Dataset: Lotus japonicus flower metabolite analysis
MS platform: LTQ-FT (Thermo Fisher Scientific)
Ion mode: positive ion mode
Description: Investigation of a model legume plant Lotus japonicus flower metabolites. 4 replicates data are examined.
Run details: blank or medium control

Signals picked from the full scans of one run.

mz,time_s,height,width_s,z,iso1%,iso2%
284.202,1777,2.6e3,5,-,-,-
464.374,1782,3.7e3,6,-,-,-
392.287,1784,3.8e3,10,-,-,-
306.264,1785,2.9e3,7,-,-,-
212.149,1786,3.2e3,6,-,-,-
295.262,1788,2.4e3,4,-,-,-
213.018,1791,1.9e3,7,-,-,-
283.175,1793,3.9e3,26,-,-,-
306.264,1796,3.2e3,9,-,-,-
611.185,1797,3.8e3,21,-,-,-
373.262,1797,3.0e3,6,-,-,-
295.262,1800,3.1e3,5,-,-,-
296.271,1801,2.3e3,8,-,-,-
392.288,1808,4.1e3,23,-,-,-
323.299,1808,2.6e3,4,-,-,-
389.256,1810,4.6e3,3,-,-,-
433.283,1816,3.0e3,5,-,-,-
296.270,1820,3.0e3,8,-,-,-
283.175,1821,3.5e3,4,-,-,-
295.262,1821,3.0e3,8,-,-,-
464.373,1821,2.7e3,6,-,-,-
460.312,1823,3.2e3,8,-,-,-
238.201,1825,2.4e3,4,-,-,-
213.018,1831,2.7e3,4,-,-,-
301.205,1835,4.4e3,16,-,-,-
611.186,1836,3.7e3,21,-,-,-
460.312,1836,3.3e3,4,-,-,-
373.263,1838,4.5e3,5,-,-,-
296.271,1838,2.9e3,3,-,-,-
296.270,1843,3.0e3,4,-,-,-
295.262,1843,2.5e3,4,-,-,-
433.283,1845,3.2e3,4,-,-,-
329.236,1846,4.2e3,12,-,-,-
323.298,1847,2.4e3,4,-,-,-
392.288,1853,4.0e3,13,-,-,-
295.262,1854,3.0e3,4,-,-,-
612.182,1858,2.9e3,12,-,-,-
213.018,1858,2.3e3,6,-,-,-
296.270,1859,2.5e3,7,-,-,-
460.311,1859,2.4e3,8,-,-,-
295.262,1863,2.3e3,4,-,-,-
373.262,1864,3.6e3,12,-,-,-
392.288,1866,3.5e3,15,-,-,-
504.339,1866,2.3e3,7,-,-,-
464.375,1867,2.6e3,4,-,-,-
295.262,1870,1.8e3,4,-,-,-
238.201,1876,3.9e3,8,-,-,-
213.018,1877,2.0e3,6,-,-,-
611.186,1879,4.5e3,16,-,-,-
464.374,1880,2.5e3,10,-,-,-
306.264,1884,4.1e3,22,-,-,-
392.287,1887,4.5e3,15,-,-,-
373.262,1891,3.5e3,5,-,-,-
283.175,1891,2.7e3,5,-,-,-
212.149,1892,2.0e3,4,-,-,-
460.313,1895,2.0e3,4,-,-,-
345.231,1896,4.3e3,15,-,-,-
476.307,1900,3.7e3,28,-,-,-
611.185,1902,4.1e3,4,-,-,-
212.149,1904,3.4e3,4,-,-,-
295.262,1906,2.1e3,4,-,-,-
296.270,1907,3.4e3,7,-,-,-
464.374,1907,3.0e3,10,-,-,-
238.201,1915,1.9e3,4,-,-,-
611.185,1918,4.1e3,50,-,-,-
213.018,1924,2.4e3,5,-,-,-
476.307,1926,3.0e3,7,-,-,-
612.180,1928,2.5e3,4,-,-,-
329.236,1929,3.8e3,8,-,-,-
283.175,1929,3.6e3,12,-,-,-
238.201,1931,2.2e3,3,-,-,-
612.182,1938,3.1e3,4,-,-,-
238.201,1941,3.3e3,6,-,-,-
296.270,1941,2.9e3,4,-,-,-
345.231,1943,4.1e3,15,-,-,-
295.262,1943,2.6e3,12,-,-,-
612.180,1944,2.4e3,5,-,-,-
464.374,1949,2.9e3,11,-,-,-
476.308,1950,2.9e3,3,-,-,-
306.264,1950,3.6e3,18,-,-,-
283.175,1950,2.7e3,10,-,-,-
238.201,1951,2.8e3,5,-,-,-
329.236,1955,3.9e3,7,-,-,-
392.288,1963,4.3e3,13,-,-,-
283.175,1966,3.7e3,6,-,-,-
295.262,1967,3.1e3,4,-,-,-
464.374,1972,3.3e3,7,-,-,-
611.185,1975,4.4e3,21,-,-,-
612.181,1977,2.4e3,10,-,-,-
392.288,1978,3.2e3,7,-,-,-
476.307,1978,2.8e3,5,-,-,-
345.231,1980,2.6e3,4,-,-,-
212.149,1980,2.4e3,4,-,-,-
392.288,1985,2.4e3,9,-,-,-
373.262,1987,1.6e3,4,-,-,-
283.175,1989,2.5e3,5,-,-,-
212.149,1993,2.6e3,6,-,-,-
241.184,1994,2.5e3,4,-,-,-
283.175,1997,3.2e3,13,-,-,-
564.359,1998,2.7e3,7,-,-,-
